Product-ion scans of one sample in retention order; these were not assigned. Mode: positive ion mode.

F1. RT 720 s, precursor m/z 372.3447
++++ (above 50% of base peak): 95.0859,97.1028,283.2740. +++ (15-50%): 109.1015,115.9595,123.1167,145.1009,149.1325,161.1358,201.8627,231.9058,236.8755,299.0562,325.3109.

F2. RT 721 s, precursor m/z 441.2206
++++ (above 50% of base peak): 315.1189. +++ (15-50%): 105.0323,109.1023,167.1055,203.1539,235.0070,270.3247,316.1227,441.2143. ++ (4-15%): 161.0887,165.0880,189.0153,209.0656,245.1250.

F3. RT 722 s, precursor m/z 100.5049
++++ (above 50% of base peak): 95.9564,97.0095,98.9847. +++ (15-50%): 98.9556.

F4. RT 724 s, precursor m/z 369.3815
++++ (above 50% of base peak): 324.3250. +++ (15-50%): 95.0887,325.3259. ++ (4-15%): 109.0996,123.1175,141.9594,147.1176,177.1528,201.8646,203.8618,256.8704,283.2591,285.0124,324.3881.

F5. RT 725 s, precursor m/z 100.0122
++++ (above 50% of base peak): 95.9501,96.9753,98.0075.

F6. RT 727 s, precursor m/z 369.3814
++++ (above 50% of base peak): 324.3259. +++ (15-50%): 325.3304. ++ (4-15%): 95.0862,109.1033,109.1237,111.0887,123.0443,225.0384,259.8964,275.7984,283.2596,326.3273,326.3507. + (below 4%): 145.9367.

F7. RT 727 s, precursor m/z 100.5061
++++ (above 50% of base peak): 98.9611. +++ (15-50%): 96.0082,96.9535,97.9273.

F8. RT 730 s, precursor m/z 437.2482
++++ (above 50% of base peak): 149.0228. +++ (15-50%): 113.0951,127.1118,150.0247. ++ (4-15%): 95.0868,114.0992,128.1139,141.9597,157.0773,180.0277,186.0140,205.8577,333.1775,335.1483.

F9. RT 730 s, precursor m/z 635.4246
++++ (above 50% of base peak): 635.4315. ++ (4-15%): 100.0820,179.1440,211.0765,221.0799,282.9917,304.0497,320.2580,409.2683,477.1149,492.0563. + (below 4%): 278.9031,285.8794,404.7807.

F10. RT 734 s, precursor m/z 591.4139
++++ (above 50% of base peak): 173.0233,267.1529,353.7225,355.1252,439.4226,457.2161,589.4284. +++ (15-50%): 121.0331,121.0639,149.0233,310.9718,383.2645,390.3301,461.9594.

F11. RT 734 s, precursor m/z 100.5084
++++ (above 50% of base peak): 98.9586. +++ (15-50%): 96.9611,97.9452.

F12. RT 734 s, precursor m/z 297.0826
++++ (above 50% of base peak): 95.0870,97.0658,121.1010. +++ (15-50%): 107.0905,109.1012,117.9594,119.0836,123.0866,123.1142,248.9834,265.0179,267.0015,283.0320,284.0304.

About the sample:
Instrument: compact
Run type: blank
Method: LC-MS/MS, Bruker compact
Title: 20200304 WT laeA P.solitum extracts
Accession: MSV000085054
